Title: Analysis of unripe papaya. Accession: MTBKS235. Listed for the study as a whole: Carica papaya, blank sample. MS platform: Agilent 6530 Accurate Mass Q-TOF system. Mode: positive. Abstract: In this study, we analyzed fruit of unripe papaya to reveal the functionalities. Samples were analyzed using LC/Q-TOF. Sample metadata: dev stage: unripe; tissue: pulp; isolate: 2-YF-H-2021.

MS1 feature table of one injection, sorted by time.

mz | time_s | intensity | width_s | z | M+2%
255.937 | 7 | 1.8e3 | 4 | - | -
182.977 | 10 | 2.2e3 | 9 | - | -
128.951 | 13 | 1.3e3 | 10 | - | -
151.950 | 13 | 1.7e3 | 8 | - | -
140.953 | 14 | 2.9e3 | 18 | - | -
255.938 | 16 | 1.8e3 | 31 | - | -
198.940 | 16 | 1.3e3 | 7 | - | -
214.913 | 16 | 1.3e3 | 12 | - | -
151.951 | 18 | 1.3e3 | 2 | - | -
214.913 | 19 | 1.4e3 | 4 | - | -
151.949 | 20 | 1.8e3 | 7 | - | -
130.964 | 21 | 1.8e3 | 9 | - | -
103.955 | 21 | 1.6e3 | 25 | - | -
143.001 | 22 | 2.9e3 | 36 | - | -
182.976 | 23 | 2.0e3 | 14 | - | -
128.024 | 23 | 1.4e3 | 20 | - | -
214.915 | 27 | 1.3e3 | 3 | - | -
153.950 | 28 | 1.4e3 | 14 | - | -
158.002 | 29 | 3.4e3 | 71 | - | -
142.999 | 29 | 2.4e3 | 3 | - | -
152.036 | 30 | 1.3e3 | 17 | - | -
154.966 | 31 | 1.4e3 | 18 | - | -
128.950 | 32 | 1.5e3 | 4 | - | -
223.989 | 33 | 2.0e3 | 3 | - | -
151.949 | 33 | 1.6e3 | 17 | - | -
140.952 | 36 | 2.7e3 | 7 | - | -
182.974 | 43 | 2.0e3 | 2 | - | -
130.964 | 44 | 1.8e3 | 25 | - | -
255.940 | 44 | 1.6e3 | 1 | - | -
182.980 | 45 | 2.0e3 | 3 | - | -
128.953 | 45 | 1.5e3 | 7 | - | -
143.001 | 45 | 3.1e3 | 36 | - | -
128.025 | 46 | 1.4e3 | 3 | - | -
96.961 | 47 | 1.7e3 | 41 | - | -
255.938 | 48 | 1.7e3 | 8 | - | -
154.967 | 49 | 1.3e3 | 21 | - | -
142.960 | 49 | 1.3e3 | 2 | - | -
140.953 | 49 | 2.7e3 | 12 | - | -
151.950 | 50 | 1.6e3 | 37 | - | -
128.952 | 50 | 1.5e3 | 14 | - | -
128.025 | 51 | 1.4e3 | 8 | - | -
223.989 | 51 | 1.7e3 | 12 | - | -
182.978 | 51 | 2.3e3 | 15 | - | -
140.955 | 53 | 2.4e3 | 11 | - | -
255.940 | 54 | 1.5e3 | 8 | - | -
223.987 | 55 | 1.7e3 | 6 | - | -
142.959 | 58 | 1.3e3 | 6 | - | -
140.952 | 59 | 1.7e3 | 3 | - | -
214.913 | 60 | 1.4e3 | 8 | - | -
255.937 | 61 | 1.4e3 | 4 | - | -
223.989 | 62 | 1.9e3 | 22 | - | -
182.974 | 67 | 1.9e3 | 10 | - | -
140.954 | 72 | 1.6e3 | 11 | - | -
182.977 | 72 | 1.9e3 | 7 | - | -
130.967 | 74 | 1.7e3 | 4 | - | -
153.950 | 75 | 1.3e3 | 21 | - | -
130.965 | 78 | 1.9e3 | 49 | - | -
128.951 | 82 | 1.6e3 | 18 | - | -
96.961 | 83 | 1.7e3 | 31 | - | -
140.954 | 83 | 1.8e3 | 13 | - | -
140.952 | 87 | 1.4e3 | 3 | - | -
128.954 | 88 | 1.4e3 | 8 | - | -
128.951 | 91 | 1.4e3 | 9 | - | -
140.955 | 92 | 1.5e3 | 5 | - | -
140.952 | 94 | 1.7e3 | 3 | - | -
470.271 | 94 | 2.4e3 | 2 | 1 | -
308.217 | 94 | 3.8e3 | 5 | - | -
470.269 | 97 | 1.6e3 | 3 | - | -
284.928 | 97 | 2.1e3 | 2 | - | -
139.969 | 97 | 1.4e3 | 3 | - | -
558.854 | 98 | 1.3e3 | 1 | - | -
187.064 | 98 | 2.6e3 | 7 | - | -
415.881 | 98 | 1.5e3 | 5 | - | -
70.980 | 98 | 4.2e3 | 7 | - | -
140.968 | 98 | 2.1e3 | 1 | - | -
297.999 | 98 | 1.4e3 | 3 | - | -
114.987 | 98 | 3.7e3 | 5 | - | -
425.954 | 98 | 2.5e3 | 4 | - | -
186.958 | 98 | 2.0e3 | 5 | - | -
271.945 | 98 | 1.9e3 | 4 | - | -
300.043 | 98 | 1.7e3 | 4 | - | -
442.880 | 99 | 4.2e3 | 4 | - | -
399.909 | 99 | 3.2e3 | 3 | - | -
298.940 | 99 | 2.5e3 | 4 | - | -
337.966 | 99 | 2.5e3 | 7 | - | -
640.878 | 99 | 2.5e3 | 5 | - | -
411.923 | 99 | 2.0e3 | 5 | - | -
309.974 | 99 | 1.6e3 | 4 | - | -
496.905 | 99 | 1.6e3 | 5 | - | -
528.878 | 99 | 1.4e3 | 4 | - | -
234.178 | 99 | 1.3e3 | 4 | - | -
326.987 | 99 | 1.3e3 | 7 | - | -
69.983 | 99 | 3.4e3 | 7 | - | -
410.921 | 99 | 3.3e3 | 6 | - | -
201.042 | 99 | 2.9e3 | 5 | - | -
353.943 | 99 | 2.7e3 | 6 | - | -
440.966 | 99 | 2.6e3 | 5 | - | -
258.978 | 99 | 2.2e3 | 6 | - | -
402.904 | 99 | 1.8e3 | 2 | - | -
339.963 | 99 | 1.7e3 | 5 | - | -
497.908 | 99 | 1.6e3 | 4 | - | -
557.861 | 99 | 1.6e3 | 4 | - | -
416.879 | 99 | 1.4e3 | 7 | - | -
430.890 | 99 | 1.3e3 | 1 | - | -
284.925 | 99 | 3.8e3 | 5 | - | -
385.924 | 99 | 3.4e3 | 5 | - | -
512.885 | 99 | 2.9e3 | 5 | - | -
442.959 | 99 | 2.8e3 | 4 | - | -
427.907 | 99 | 2.7e3 | 2 | - | -
386.924 | 99 | 2.6e3 | 3 | - | -
230.888 | 99 | 2.4e3 | 9 | - | -
424.952 | 99 | 2.3e3 | 4 | - | -
514.884 | 99 | 2.2e3 | 4 | - | -
528.870 | 99 | 1.6e3 | 4 | - | -
338.961 | 99 | 1.6e3 | 3 | - | -
655.859 | 99 | 1.5e3 | 4 | - | -
484.891 | 99 | 1.4e3 | 1 | - | -
429.900 | 99 | 1.4e3 | 4 | - | -
140.913 | 99 | 1.3e3 | 7 | - | -
542.878 | 99 | 2.2e3 | 5 | - | -
444.877 | 99 | 2.1e3 | 2 | - | -
424.957 | 99 | 2.0e3 | 4 | - | -
638.883 | 99 | 1.9e3 | 3 | - | -
441.968 | 99 | 1.8e3 | 3 | - | -
115.021 | 99 | 1.7e3 | 4 | - | -
642.872 | 99 | 1.7e3 | 5 | - | -
498.910 | 99 | 1.7e3 | 4 | - | -
657.861 | 99 | 1.4e3 | 3 | - | -
442.874 | 100 | 4.3e3 | 4 | - | -
269.946 | 100 | 4.1e3 | 5 | - | -
423.952 | 100 | 3.6e3 | 5 | - | -
556.856 | 100 | 2.7e3 | 6 | - | -
412.922 | 100 | 2.6e3 | 6 | - | -
425.949 | 100 | 2.6e3 | 4 | - | -
268.013 | 100 | 2.5e3 | 5 | - | -
297.943 | 100 | 2.5e3 | 6 | - | -
337.960 | 100 | 2.5e3 | 3 | - | -
370.957 | 100 | 2.2e3 | 5 | - | -
222.935 | 100 | 2.0e3 | 2 | - | -
271.940 | 100 | 2.0e3 | 4 | - | -
641.879 | 100 | 2.0e3 | 3 | - | -
654.859 | 100 | 1.9e3 | 6 | - | -
670.839 | 100 | 1.4e3 | 3 | - | -
301.043 | 100 | 1.4e3 | 3 | - | -
458.856 | 100 | 1.3e3 | 5 | - | -
428.900 | 100 | 3.5e3 | 5 | - | -
138.972 | 100 | 3.1e3 | 6 | - | -
244.000 | 100 | 2.5e3 | 3 | - | -
540.879 | 100 | 2.4e3 | 5 | - | -
386.929 | 100 | 2.3e3 | 3 | - | -
108.962 | 100 | 2.3e3 | 6 | - | -
639.885 | 100 | 1.9e3 | 4 | - | -
88.952 | 100 | 1.9e3 | 7 | - | -
513.889 | 100 | 1.7e3 | 4 | - | -
498.904 | 100 | 1.7e3 | 5 | - | -
300.906 | 100 | 1.7e3 | 3 | - | -
130.021 | 100 | 1.6e3 | 7 | - | -
286.922 | 100 | 1.6e3 | 6 | - | -
263.933 | 100 | 3.6e3 | 6 | - | -
284.929 | 100 | 3.3e3 | 2 | - | -
298.943 | 100 | 3.2e3 | 2 | - | -
156.050 | 100 | 2.5e3 | 7 | - | -
556.862 | 100 | 2.3e3 | 4 | - | -
344.872 | 100 | 2.1e3 | 6 | - | -
656.857 | 100 | 2.1e3 | 5 | - | -
541.883 | 100 | 1.9e3 | 5 | - | -
526.900 | 100 | 1.7e3 | 5 | - | -
558.860 | 100 | 1.5e3 | 5 | - | -
285.928 | 100 | 1.4e3 | 5 | - | -
286.926 | 100 | 1.4e3 | 2 | - | -
67.021 | 100 | 4.2e3 | 8 | - | -
252.164 | 100 | 3.3e3 | 5 | - | -
202.937 | 100 | 1.4e3 | 2 | - | -
272.952 | 101 | 4.2e3 | 6 | - | -
113.010 | 101 | 2.5e3 | 7 | - | -
270.024 | 101 | 2.3e3 | 4 | - | -
336.919 | 101 | 2.1e3 | 5 | - | -
543.872 | 101 | 1.4e3 | 3 | - | -
299.043 | 101 | 3.5e3 | 6 | - | -
265.928 | 101 | 2.5e3 | 5 | - | -
414.214 | 101 | 1.9e3 | 8 | - | -
228.998 | 101 | 1.5e3 | 2 | - | -
401.897 | 101 | 1.4e3 | 2 | - | -
267.931 | 101 | 1.4e3 | 3 | - | -
114.987 | 101 | 3.6e3 | 3 | - | -
151.949 | 101 | 2.4e3 | 10 | - | -
154.965 | 101 | 2.1e3 | 8 | - | -
201.040 | 101 | 2.0e3 | 2 | - | -
267.925 | 101 | 1.4e3 | 3 | - | -
146.996 | 101 | 1.4e3 | 7 | - | -
513.882 | 101 | 1.3e3 | 2 | - | -
129.979 | 102 | 1.7e3 | 2 | - | -
300.901 | 102 | 1.6e3 | 2 | - | -
216.913 | 102 | 1.3e3 | 3 | - | -
114.102 | 102 | 3.9e3 | 5 | - | -
270.947 | 102 | 2.5e3 | 1 | - | -
350.230 | 103 | 1.6e3 | 3 | - | -
153.948 | 103 | 1.4e3 | 9 | - | -
157.170 | 103 | 1.6e3 | 4 | - | -
294.183 | 104 | 3.1e3 | 6 | - | -
